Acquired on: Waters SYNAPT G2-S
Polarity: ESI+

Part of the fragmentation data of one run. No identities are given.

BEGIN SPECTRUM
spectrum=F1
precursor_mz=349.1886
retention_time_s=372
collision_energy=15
Ion m/z	RelativeIntensity
71.890	88
129.068	172
142.042	52
163.000	79
172.032	49
189.997	88
192.885	120
247.920	49
248.817	74
272.992	293
284.033	186
287.261	49
289.150	98
293.320	164
325.292	118
334.098	55
349.184	1000
349.192	978
END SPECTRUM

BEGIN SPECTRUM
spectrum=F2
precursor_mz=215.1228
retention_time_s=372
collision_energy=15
Ion m/z	RelativeIntensity
86.948	37
106.955	84
114.943	94
119.081	81
135.924	69
136.924	86
147.992	64
159.089	84
178.062	109
215.124	1000
END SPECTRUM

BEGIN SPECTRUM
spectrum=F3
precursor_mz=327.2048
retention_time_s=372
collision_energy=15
Ion m/z	RelativeIntensity
80.967	489
124.959	378
160.978	444
209.875	467
212.836	444
224.855	733
229.086	978
249.005	355
251.021	978
264.862	1000
266.153	800
317.868	578
END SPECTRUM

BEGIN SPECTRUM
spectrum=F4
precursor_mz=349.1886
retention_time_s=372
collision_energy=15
Ion m/z	RelativeIntensity
143.036	27
196.913	49
204.828	27
206.866	20
231.015	19
238.896	27
267.846	13
313.990	12
316.837	37
334.214	72
335.927	13
349.189	1000
END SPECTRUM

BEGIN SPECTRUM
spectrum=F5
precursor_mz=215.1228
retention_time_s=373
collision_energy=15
Ion m/z	RelativeIntensity
83.045	231
98.016	177
98.124	408
101.985	124
102.043	325
109.031	219
112.986	123
116.927	266
133.101	130
135.858	112
137.956	107
147.993	142
151.020	231
156.038	123
161.056	290
166.189	225
170.088	160
173.072	231
193.811	308
200.032	414
201.042	148
215.124	1000
END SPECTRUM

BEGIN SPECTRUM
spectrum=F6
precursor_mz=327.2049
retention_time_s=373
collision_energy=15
Ion m/z	RelativeIntensity
65.946	233
121.057	631
133.080	165
148.903	223
157.892	311
158.863	291
165.007	320
170.911	136
178.917	204
193.886	223
208.961	1000
209.876	311
246.811	146
317.130	417
END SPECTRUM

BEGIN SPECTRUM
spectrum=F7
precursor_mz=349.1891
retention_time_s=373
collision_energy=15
Ion m/z	RelativeIntensity
79.001	187
158.139	344
195.074	53
206.901	89
263.136	69
278.116	34
301.145	31
325.347	165
349.189	1000
END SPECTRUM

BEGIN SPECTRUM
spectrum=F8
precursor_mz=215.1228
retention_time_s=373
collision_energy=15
Ion m/z	RelativeIntensity
67.047	98
105.068	174
127.904	97
134.004	136
139.022	103
155.065	120
156.071	266
201.156	207
205.955	717
215.126	1000
END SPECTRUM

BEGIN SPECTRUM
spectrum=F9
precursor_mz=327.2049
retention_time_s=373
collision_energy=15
Ion m/z	RelativeIntensity
130.919	246
133.081	807
137.091	877
176.973	386
190.083	965
201.004	790
201.976	263
202.872	544
206.083	368
212.896	631
226.871	298
263.052	1000
268.881	456
290.125	386
END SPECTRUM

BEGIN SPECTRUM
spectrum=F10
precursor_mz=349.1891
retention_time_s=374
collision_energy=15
Ion m/z	RelativeIntensity
112.898	10
123.058	10
174.154	101
195.028	15
200.820	18
217.179	11
217.238	14
220.874	20
227.243	12
246.890	20
267.003	13
267.038	11
349.188	1000
END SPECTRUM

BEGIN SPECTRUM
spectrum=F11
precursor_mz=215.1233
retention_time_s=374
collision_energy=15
Ion m/z	RelativeIntensity
50.081	283
77.893	237
86.025	254
89.017	145
104.958	246
114.946	275
114.980	283
115.099	203
116.924	261
127.004	406
130.069	312
151.100	1000
155.151	442
168.142	145
174.001	167
177.089	246
177.170	478
190.106	181
190.115	219
193.784	232
207.187	159
215.124	951
END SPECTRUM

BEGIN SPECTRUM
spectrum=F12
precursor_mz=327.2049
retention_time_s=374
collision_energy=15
Ion m/z	RelativeIntensity
130.868	296
148.958	352
158.861	493
161.802	251
167.092	310
168.952	310
186.923	211
188.911	1000
189.954	817
197.862	479
226.892	563
227.881	437
240.888	704
249.143	225
257.283	225
267.140	718
269.025	605
306.134	605
END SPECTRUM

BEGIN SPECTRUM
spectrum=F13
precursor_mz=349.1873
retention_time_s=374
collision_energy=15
Ion m/z	RelativeIntensity
116.925	27
134.093	17
140.912	23
143.851	15
156.974	14
158.856	16
162.122	38
171.903	52
198.919	13
204.831	27
275.998	18
313.823	12
349.189	1000
END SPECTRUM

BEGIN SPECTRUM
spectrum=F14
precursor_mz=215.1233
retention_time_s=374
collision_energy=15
Ion m/z	RelativeIntensity
73.021	84
113.053	119
115.051	175
133.921	52
141.007	234
141.063	178
145.023	140
155.065	154
155.100	119
200.103	175
201.113	102
215.125	1000
END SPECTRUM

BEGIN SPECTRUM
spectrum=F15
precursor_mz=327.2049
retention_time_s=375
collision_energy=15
Ion m/z	RelativeIntensity
89.054	680
237.098	1000
258.897	395
287.004	763
296.055	395
298.118	447
END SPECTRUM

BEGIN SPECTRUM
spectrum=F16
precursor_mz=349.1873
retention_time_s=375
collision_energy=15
Ion m/z	RelativeIntensity
105.066	22
112.985	42
118.881	12
152.939	23
171.113	23
188.836	26
204.831	12
205.839	30
224.840	20
232.897	16
235.040	15
263.992	13
281.823	14
315.086	15
347.189	37
349.189	1000
END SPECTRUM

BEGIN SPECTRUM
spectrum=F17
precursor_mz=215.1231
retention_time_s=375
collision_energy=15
Ion m/z	RelativeIntensity
57.037	241
70.974	362
108.057	410
118.909	313
121.165	566
122.944	422
125.092	373
126.129	253
134.938	217
145.989	181
153.019	313
155.064	530
159.199	253
171.993	217
173.106	1000
178.923	771
182.078	241
201.794	446
205.081	362
206.039	470
206.118	422
215.120	598
END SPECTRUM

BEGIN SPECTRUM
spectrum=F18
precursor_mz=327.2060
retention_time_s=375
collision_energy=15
Ion m/z	RelativeIntensity
77.963	227
93.967	344
127.003	303
133.082	1000
147.023	302
147.039	515
176.925	394
219.017	439
226.875	394
240.249	303
243.889	242
253.306	288
259.730	849
266.998	727
267.067	333
280.927	227
288.225	485
289.040	273
300.989	864
END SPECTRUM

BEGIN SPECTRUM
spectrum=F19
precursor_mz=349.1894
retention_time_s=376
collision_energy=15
Ion m/z	RelativeIntensity
115.080	25
156.884	137
156.917	15
172.878	25
173.069	32
191.918	16
200.083	15
205.934	24
210.963	20
219.992	25
222.753	26
258.978	20
273.941	31
275.926	17
279.047	28
286.070	20
289.113	19
294.891	23
300.677	127
349.187	1000
END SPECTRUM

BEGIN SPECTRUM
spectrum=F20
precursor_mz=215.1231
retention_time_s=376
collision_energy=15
Ion m/z	RelativeIntensity
65.957	77
70.066	179
77.000	229
109.972	97
116.923	311
126.909	214
155.067	189
161.078	71
168.098	199
215.124	1000
END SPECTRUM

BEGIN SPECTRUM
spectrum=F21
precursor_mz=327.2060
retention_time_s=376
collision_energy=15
Ion m/z	RelativeIntensity
136.981	384
148.020	1000
178.082	1000
189.040	520
211.878	794
244.870	192
257.187	219
283.112	205
END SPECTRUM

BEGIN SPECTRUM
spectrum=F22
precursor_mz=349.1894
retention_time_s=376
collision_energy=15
Ion m/z	RelativeIntensity
162.977	26
228.851	106
233.836	82
239.969	25
249.733	29
265.855	37
266.010	22
290.177	43
307.160	40
333.193	76
349.189	1000
END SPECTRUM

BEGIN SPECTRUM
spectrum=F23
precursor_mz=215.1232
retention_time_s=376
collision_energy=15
Ion m/z	RelativeIntensity
51.060	148
63.927	301
63.950	159
72.046	119
88.877	324
97.073	148
99.927	199
107.112	125
108.864	108
118.915	216
121.910	125
123.856	222
123.991	148
128.904	205
129.026	147
137.066	188
156.068	176
159.145	131
162.888	222
162.896	210
189.146	244
215.122	1000
END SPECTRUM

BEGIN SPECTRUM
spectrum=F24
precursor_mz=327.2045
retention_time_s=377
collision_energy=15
Ion m/z	RelativeIntensity
89.052	491
89.056	185
129.955	1000
133.082	435
172.854	588
193.894	341
195.966	282
216.745	259
221.049	177
227.884	412
252.869	188
END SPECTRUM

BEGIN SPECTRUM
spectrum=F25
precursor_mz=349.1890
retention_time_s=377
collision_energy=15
Ion m/z	RelativeIntensity
66.890	70
107.891	23
143.077	45
144.826	23
146.091	70
178.870	51
180.890	51
216.871	34
216.958	29
224.953	95
227.195	67
237.896	60
264.099	54
287.836	47
291.888	42
295.174	57
307.823	23
326.049	42
349.188	1000
END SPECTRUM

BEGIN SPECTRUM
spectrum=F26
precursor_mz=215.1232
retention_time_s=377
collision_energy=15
Ion m/z	RelativeIntensity
113.009	790
136.925	1000
137.053	385
151.859	744
151.880	666
155.063	820
156.894	820
160.144	590
184.870	590
193.805	385
215.120	873
END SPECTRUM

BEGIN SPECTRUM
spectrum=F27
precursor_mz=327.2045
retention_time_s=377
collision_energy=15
Ion m/z	RelativeIntensity
126.978	425
132.898	329
146.963	247
168.887	1000
179.874	247
180.863	329
183.923	370
192.987	233
199.968	616
210.884	891
212.814	616
258.849	630
289.039	986
304.822	192
END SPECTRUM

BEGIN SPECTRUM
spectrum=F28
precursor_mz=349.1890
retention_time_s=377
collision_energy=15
Ion m/z	RelativeIntensity
93.890	64
132.898	66
135.108	116
151.863	37
155.859	35
157.891	68
165.050	46
172.110	130
199.029	147
201.090	105
220.880	51
222.095	62
232.950	77
244.793	40
245.978	343
252.831	33
263.873	33
294.257	75
312.076	75
327.745	73
349.186	1000
END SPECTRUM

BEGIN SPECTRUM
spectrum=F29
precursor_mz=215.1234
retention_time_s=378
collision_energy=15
Ion m/z	RelativeIntensity
58.924	44
117.100	70
119.051	42
120.946	112
154.195	68
155.067	88
157.017	102
168.811	122
174.009	65
176.117	78
189.926	52
194.808	68
201.027	42
215.123	1000
END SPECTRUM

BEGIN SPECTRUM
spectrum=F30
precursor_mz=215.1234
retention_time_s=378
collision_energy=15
Ion m/z	RelativeIntensity
92.866	171
100.924	60
112.984	143
113.051	86
116.991	98
133.959	127
134.937	165
136.927	140
140.956	149
155.013	98
157.083	162
163.167	311
168.993	54
177.069	70
187.148	86
198.056	254
201.110	60
215.123	1000
END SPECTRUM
